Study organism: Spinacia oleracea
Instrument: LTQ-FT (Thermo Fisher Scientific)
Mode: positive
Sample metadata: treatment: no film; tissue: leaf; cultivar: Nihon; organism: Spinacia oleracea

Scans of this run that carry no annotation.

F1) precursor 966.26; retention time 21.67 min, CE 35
333.31 29
399.12 53
459.97 65
592.48 51
628.16 22
641.14 33
668.99 100
670.97 37
683.97 26
705.51 32
749.79 27
811.21 23
836.42 46
897.49 33
902.46 42
904.34 75
930.00 28
931.31 21

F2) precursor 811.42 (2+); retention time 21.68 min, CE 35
666.08 31
679.72 39
680.43 67
722.65 28
723.41 7
727.99 11
736.26 60
737.10 100
788.11 23
793.16 10
794.01 7
1065.33 12
1066.37 8
1164.50 22
1165.52 23
1166.59 8
1221.54 13
1222.53 11

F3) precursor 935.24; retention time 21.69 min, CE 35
309.17 31
317.35 5
318.23 13
330.34 5
331.93 10
333.00 48
375.20 55
400.27 6
429.08 20
447.30 6
465.02 100
477.15 6
511.35 5
640.97 7
735.27 18
802.68 7
856.63 6
902.76 7

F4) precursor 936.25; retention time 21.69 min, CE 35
290.99 10
309.13 55
317.32 9
318.19 22
332.43 11
333.19 100
345.02 10
375.12 29
441.10 6
465.13 42
470.93 5
495.01 11
626.99 17
641.11 4
728.52 3
802.73 11
809.98 3
848.08 3

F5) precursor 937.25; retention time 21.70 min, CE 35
318.02 20
319.26 34
332.11 21
376.37 25
420.98 43
464.61 29
466.24 54
467.02 52
498.18 24
589.32 19
745.51 16
815.44 45
846.39 38
862.39 19
887.28 26
888.97 96
919.61 100
922.08 46

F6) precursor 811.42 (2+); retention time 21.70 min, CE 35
665.79 16
666.48 19
679.75 39
680.40 68
722.57 24
727.67 9
736.20 53
736.88 100
787.97 21
788.95 8
793.55 11
1065.43 10
1066.42 8
1164.50 26
1165.53 18
1166.56 8
1221.48 13
1222.45 12

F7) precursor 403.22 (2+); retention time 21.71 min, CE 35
146.13 3
156.07 2
168.20 4
186.12 3
196.15 5
214.12 8
296.62 11
297.33 4
319.15 3
332.23 4
380.44 4
393.73 7
394.39 100
447.23 7
592.23 39
593.22 10
650.32 3
668.23 2

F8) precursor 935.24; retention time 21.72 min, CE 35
290.94 5
309.02 51
314.13 11
318.14 36
331.94 15
333.08 67
345.02 11
375.18 60
399.48 6
429.23 4
465.17 100
468.77 4
495.31 9
518.48 9
558.33 14
688.55 4
772.82 6
791.60 4

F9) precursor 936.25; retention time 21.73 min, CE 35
309.05 61
317.04 3
318.09 23
331.74 4
333.10 100
345.13 3
375.14 32
440.98 2
464.99 35
471.10 3
495.12 18
602.96 2
626.82 12
802.63 11

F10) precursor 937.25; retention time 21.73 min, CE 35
292.30 25
464.95 18
466.00 49
606.05 100
618.03 13
619.54 23
628.89 14
749.78 19
772.26 53
802.68 46
861.37 27
884.51 18
891.33 22
893.30 19
903.54 47
908.48 13
911.53 25
912.45 21

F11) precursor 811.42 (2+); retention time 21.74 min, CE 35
666.07 21
680.04 67
680.86 7
722.27 7
723.06 11
727.81 6
736.53 100
737.48 20
788.07 20
792.97 5
793.71 6
994.31 6
1065.41 10
1066.46 6
1164.39 17
1165.46 13
1221.47 11
1222.47 9

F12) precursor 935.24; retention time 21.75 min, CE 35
291.06 19
309.28 51
318.12 20
329.98 17
333.17 58
340.31 18
344.99 20
375.07 100
465.17 94
496.28 23
513.28 17
610.19 21
841.34 24
867.56 43
887.26 35
898.44 20
905.79 38
916.84 29

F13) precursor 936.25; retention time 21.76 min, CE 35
309.13 36
315.51 7
317.13 13
318.20 17
319.30 7
332.50 15
333.20 100
334.16 9
345.28 12
375.10 48
440.90 11
465.12 80
494.90 8
626.90 43
684.15 10
802.95 21
852.85 10
914.07 12

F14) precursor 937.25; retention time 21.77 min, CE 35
300.91 23
324.42 12
408.12 6
416.06 17
438.16 9
578.44 8
772.24 9
776.13 7
783.87 17
822.52 12
826.64 7
835.51 31
866.59 15
882.69 18
885.06 31
892.81 13
917.97 46
920.78 100

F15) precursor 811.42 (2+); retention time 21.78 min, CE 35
665.80 12
666.52 16
680.03 58
680.89 11
722.64 18
736.56 100
737.40 12
788.05 14
788.87 5
793.19 7
994.32 4
1065.35 9
1066.42 7
1164.49 19
1165.48 15
1166.50 5
1221.44 8
1222.43 8

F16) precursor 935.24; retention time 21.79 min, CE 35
309.14 25
332.27 24
332.92 96
363.31 29
375.29 100
428.79 55
431.18 21
462.20 26
465.33 41
565.27 19
640.82 27
664.34 24
702.22 20
815.32 19
865.45 19
902.40 79
903.17 18
916.23 35

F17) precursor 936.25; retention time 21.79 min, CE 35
333.28 100
424.39 36
433.99 22
495.15 28
553.24 43
632.15 14
635.22 43
658.31 26
681.26 24
694.87 38
754.52 24
817.45 54
874.07 81
886.72 17
888.29 22
907.91 29
908.60 25
913.56 34

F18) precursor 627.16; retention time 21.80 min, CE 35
195.19 6
333.08 40
382.23 9
395.17 7
396.30 7
413.27 34
414.19 46
415.65 9
451.36 8
464.76 6
474.18 5
478.29 6
494.71 13
538.83 7
588.18 7
594.16 11
608.21 100
609.34 36

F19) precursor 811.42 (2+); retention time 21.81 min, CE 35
666.10 20
666.90 5
680.04 62
680.88 13
722.67 15
728.06 5
736.60 100
737.45 17
787.72 7
788.32 13
793.17 6
793.94 5
1065.38 9
1066.52 6
1164.43 17
1165.45 16
1221.47 8
1222.48 7

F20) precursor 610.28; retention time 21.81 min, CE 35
174.14 4
192.07 3
195.15 17
224.20 3
236.17 9
365.22 14
366.18 5
368.20 11
369.22 3
397.23 99
398.20 26
434.20 3
436.18 12
448.19 100
449.18 24
577.24 23
578.29 9
592.20 3

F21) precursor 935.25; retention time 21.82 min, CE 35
309.16 81
333.16 100
345.12 67
465.09 22
495.23 43
498.31 58
518.20 26
570.13 38
661.29 39
685.28 26
772.28 28
781.31 84
793.58 47
831.85 62
853.77 78
856.49 53
872.29 36
918.21 93

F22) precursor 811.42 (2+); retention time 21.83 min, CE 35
666.11 26
680.04 64
680.95 10
722.57 20
723.40 6
728.12 6
736.55 100
737.45 16
788.11 16
793.15 7
995.40 5
1065.37 8
1066.42 5
1164.48 18
1165.38 16
1166.48 5
1221.50 9
1222.50 7

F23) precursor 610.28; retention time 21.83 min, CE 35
174.21 3
192.18 3
195.09 20
224.07 3
236.11 9
365.21 14
366.21 5
368.18 11
397.22 100
398.33 23
434.21 3
436.21 13
437.22 3
448.17 100
449.20 24
577.25 25
578.24 9
592.20 5

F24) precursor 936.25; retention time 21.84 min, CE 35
356.21 40
472.95 30
498.00 36
521.06 34
631.06 21
650.59 27
680.34 16
690.96 37
692.13 41
694.26 24
728.34 17
747.16 55
776.36 21
824.60 17
842.52 43
858.22 41
864.26 37
898.05 100

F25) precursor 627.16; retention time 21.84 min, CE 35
315.22 6
333.10 69
382.29 8
395.20 6
396.34 15
397.27 6
413.27 34
414.24 44
415.28 14
451.17 11
464.04 6
478.12 17
495.04 9
581.93 5
594.25 18
608.24 100
609.29 53
610.42 16

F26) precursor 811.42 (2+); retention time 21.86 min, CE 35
666.03 22
666.93 6
680.04 68
680.94 18
722.59 18
727.99 7
736.54 100
737.42 22
788.09 16
793.06 8
994.42 5
1065.39 10
1066.38 7
1164.45 22
1165.42 13
1166.38 5
1221.45 9
1222.55 10

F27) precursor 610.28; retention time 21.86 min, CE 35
174.13 3
195.10 18
224.24 3
236.17 11
365.17 14
366.19 6
368.20 10
397.20 100
398.30 27
434.33 3
436.16 12
437.28 3
448.12 100
449.23 25
577.20 27
578.30 10
591.25 3
592.23 4

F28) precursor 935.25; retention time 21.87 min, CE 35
309.28 16
317.20 18
318.18 100
333.03 64
344.75 48
356.31 20
383.26 18
441.12 43
557.27 30
657.33 27
660.19 60
692.50 30
695.06 16
722.75 36
730.05 15
819.06 23
899.48 33

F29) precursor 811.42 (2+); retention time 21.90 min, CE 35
666.15 25
680.10 69
681.01 12
722.67 20
727.67 6
736.60 100
737.39 16
787.81 5
788.57 13
793.11 7
794.01 4
1065.41 7
1066.47 6
1164.47 19
1165.54 16
1166.61 4
1221.44 7
1222.46 10

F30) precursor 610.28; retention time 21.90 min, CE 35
174.15 3
195.10 14
224.14 4
236.14 10
365.24 13
366.29 4
368.13 11
369.21 2
397.18 100
398.25 23
413.23 2
436.14 14
437.24 2
448.20 98
449.18 22
577.21 22
578.30 10
592.22 3

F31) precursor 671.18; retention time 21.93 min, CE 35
332.17 5
347.05 100
389.10 2
491.10 2
508.97 5

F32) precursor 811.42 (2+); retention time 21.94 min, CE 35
666.07 32
666.89 7
679.73 27
680.42 70
722.70 26
723.48 7
736.29 41
736.99 100
788.15 20
789.02 6
793.60 8
1065.38 11
1066.45 9
1164.47 20
1165.46 23
1166.42 7
1221.40 9
1222.45 14

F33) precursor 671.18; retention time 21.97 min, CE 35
332.03 6
347.09 100
509.05 3

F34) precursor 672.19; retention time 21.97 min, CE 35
332.09 5
347.07 100
508.86 6

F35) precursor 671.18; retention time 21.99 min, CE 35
332.05 7
347.06 100
508.92 4

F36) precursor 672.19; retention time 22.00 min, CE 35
332.08 6
347.07 100
348.23 10
509.00 6

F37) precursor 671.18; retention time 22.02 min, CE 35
332.17 7
347.08 100
508.82 4

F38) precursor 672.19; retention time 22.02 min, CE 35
332.12 4
347.13 100
508.99 4

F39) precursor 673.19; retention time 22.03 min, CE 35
332.18 8
333.10 5
334.05 4
347.12 100
348.17 94
349.13 91
389.22 5
390.11 2
391.07 3
492.06 2
493.08 5
509.41 4
510.64 9
511.29 3

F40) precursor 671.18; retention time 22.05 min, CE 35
332.12 7
347.09 100
508.92 5

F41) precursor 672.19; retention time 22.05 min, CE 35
332.09 4
347.12 100
508.91 4

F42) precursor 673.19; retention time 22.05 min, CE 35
332.04 4
333.02 3
334.02 7
347.12 99
348.16 92
349.19 100
389.11 2
493.19 3
510.01 2
510.86 9

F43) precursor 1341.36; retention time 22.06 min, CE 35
663.12 100

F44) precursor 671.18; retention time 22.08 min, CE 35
332.08 7
347.06 100
508.95 4

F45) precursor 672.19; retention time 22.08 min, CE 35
332.12 4
347.10 100
508.95 5

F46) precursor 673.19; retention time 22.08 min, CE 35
332.14 4
333.07 7
334.18 3
347.11 72
348.15 78
349.10 100
389.08 2
391.08 2
491.14 2
493.14 3
495.12 3
496.24 7
497.25 5
508.81 2
509.88 5
511.01 7

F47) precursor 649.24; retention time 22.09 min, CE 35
229.18 10
438.63 49
487.28 23
547.15 11
592.19 7
599.39 13
616.68 100
631.23 51

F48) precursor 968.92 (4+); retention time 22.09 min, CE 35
904.21 33
927.95 44
928.75 36
931.80 56
935.53 51
940.06 69
944.97 42
946.42 36
948.79 65
1172.28 34
1210.54 40
1211.20 45
1230.70 34
1237.93 38
1242.75 89
1243.48 82
1247.95 100
1253.43 85

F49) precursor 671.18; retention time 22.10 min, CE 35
332.08 7
347.11 100
508.81 4

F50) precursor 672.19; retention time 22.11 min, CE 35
332.26 5
333.16 6
347.10 78
348.18 100
390.07 3
451.40 2
495.20 5
496.17 7
510.05 6

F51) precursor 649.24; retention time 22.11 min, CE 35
479.24 16
487.34 19
490.17 24
577.59 11
579.49 40
626.89 100

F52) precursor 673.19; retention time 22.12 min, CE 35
331.54 3
332.21 6
333.20 12
334.02 4
347.11 95
348.18 100
349.08 94
415.02 2
416.40 4
453.16 6
493.68 2
496.25 9
497.06 19
510.71 9
511.35 5
514.33 3
530.23 5
538.14 6

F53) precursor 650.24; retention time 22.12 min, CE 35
225.89 81
383.17 29
430.11 100
439.25 54

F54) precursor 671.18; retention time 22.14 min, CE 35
332.09 6
347.09 100
495.15 4
509.03 3

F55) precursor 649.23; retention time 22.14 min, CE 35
248.86 50
308.18 96
371.06 44
433.42 96
438.40 38
480.08 57
486.40 89
577.27 86
578.99 51
586.39 28
596.18 100
603.82 41

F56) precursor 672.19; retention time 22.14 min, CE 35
289.49 2
332.15 7
333.02 3
347.09 58
348.10 100
390.08 3
451.06 5
452.27 8
492.06 4
495.23 20
496.25 40
508.96 4
510.08 5
624.35 2
628.11 3
643.85 2
654.02 4
657.74 2

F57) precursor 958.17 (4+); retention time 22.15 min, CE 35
893.65 19
897.62 25
921.27 16
922.22 19
925.98 19
929.83 21
933.53 16
934.25 17
937.88 19
943.07 15
1160.02 17
1214.56 17
1223.04 17
1227.02 23
1228.80 31
1229.47 27
1234.01 100
1239.68 49

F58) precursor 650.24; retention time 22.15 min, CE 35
214.06 39
267.99 70
333.06 37
364.24 26
408.36 65
409.42 53
412.96 44
422.75 82
430.17 29
451.49 55
474.55 31
559.06 78
570.46 61
581.21 81
615.39 28
628.12 85
632.25 100
633.20 29

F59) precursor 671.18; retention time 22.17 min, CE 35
332.16 7
347.09 100
495.11 4
508.90 5

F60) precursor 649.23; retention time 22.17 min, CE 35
201.12 88
305.07 79
315.68 84
317.10 65
324.25 24
340.25 29
419.52 51
434.83 24
462.96 60
536.49 35
567.49 100
605.38 44
630.83 19

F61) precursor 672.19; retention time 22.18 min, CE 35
332.04 4
333.29 5
347.13 62
348.14 100
414.24 3
452.18 7
475.86 4
479.18 2
492.40 3
495.16 26
496.05 32
509.92 10
538.67 3
567.42 3
587.56 6
626.44 3

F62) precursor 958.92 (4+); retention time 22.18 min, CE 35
890.59 35
897.59 44
910.66 41
921.52 61
926.53 39
929.30 52
930.74 36
934.05 44
937.81 44
942.19 38
1158.05 57
1222.64 62
1223.65 44
1228.38 57
1234.03 100
1234.82 52
1238.64 60
1239.84 71

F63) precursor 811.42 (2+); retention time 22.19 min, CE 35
665.81 15
666.53 22
680.09 97
680.95 17
722.31 11
723.00 18
727.65 9
736.24 62
736.99 100
788.14 23
793.27 12
1065.35 11
1066.46 8
1164.43 25
1165.47 21
1166.52 8
1221.48 13
1222.47 13

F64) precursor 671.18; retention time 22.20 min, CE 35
332.11 6
347.11 100
389.19 2
495.18 4
508.90 5

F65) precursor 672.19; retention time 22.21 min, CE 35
347.16 58
348.18 100
389.21 7
392.23 4
451.22 8
452.40 3
495.19 20
496.16 14
509.62 10
510.36 5
523.71 3
552.66 7
574.65 5
576.62 11
590.54 4
610.31 3
635.84 4
642.91 5

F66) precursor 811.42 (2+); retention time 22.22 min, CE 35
666.11 27
666.88 5
679.75 35
680.44 60
722.62 27
727.78 9
736.22 56
736.98 100
788.06 16
789.02 6
793.07 9
994.42 7
1065.39 10
1066.49 10
1164.45 24
1165.47 23
1221.45 10
1222.49 13

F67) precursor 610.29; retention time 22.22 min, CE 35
174.15 3
195.12 18
196.23 2
224.16 3
236.19 11
365.24 12
366.30 6
368.15 12
397.24 100
398.31 26
434.30 3
436.17 13
437.29 3
448.22 100
449.31 25
577.20 26
578.34 8
591.23 3

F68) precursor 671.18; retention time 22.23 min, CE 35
332.14 6
347.16 100
389.22 2
495.27 4
508.96 5

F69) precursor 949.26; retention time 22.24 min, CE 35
332.03 96
346.85 100
347.47 38
389.14 85
479.20 37
479.88 19
590.33 18
643.26 37
687.35 32
720.35 20
739.64 19
786.46 45
793.85 24
806.73 21
839.42 17
888.50 19
930.41 18
931.16 31

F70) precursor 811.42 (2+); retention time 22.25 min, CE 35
666.12 21
666.95 6
680.11 65
680.97 13
722.65 14
723.46 5
727.67 6
736.61 100
737.43 19
788.47 16
793.80 5
1065.44 9
1066.46 7
1164.43 16
1165.45 18
1166.41 5
1221.49 6
1222.46 10

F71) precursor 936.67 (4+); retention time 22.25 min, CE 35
904.33 67
908.65 59
921.44 47
1123.46 45
1136.20 44
1140.76 45
1141.81 50
1152.17 74
1162.02 53
1167.77 71
1178.31 55
1199.83 45
1200.62 88
1201.24 63
1205.21 69
1210.92 100
1211.78 77
1216.68 80

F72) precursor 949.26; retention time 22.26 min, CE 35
297.00 13
309.10 26
332.23 11
347.01 52
389.15 77
443.24 22
479.11 100
573.40 11
592.38 20
790.08 11
816.82 16
818.42 11
852.40 56
858.02 23
861.92 15
899.51 11
925.72 35
931.03 20

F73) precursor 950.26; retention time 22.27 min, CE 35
343.26 30
347.93 32
378.07 29
388.97 73
390.09 100
447.27 27
453.48 56
478.93 80
520.92 32
627.45 73
702.19 32
728.29 88
789.29 43
809.54 40
817.25 36
884.40 40
891.45 52
918.48 29

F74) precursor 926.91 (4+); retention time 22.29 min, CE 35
878.87 43
880.93 41
889.45 51
893.98 48
907.63 42
1137.04 40
1147.81 76
1148.56 54
1180.15 42
1185.58 88
1186.42 74
1190.70 65
1191.51 48
1196.39 100
1197.22 61
1197.91 55
1199.68 43
1201.86 50
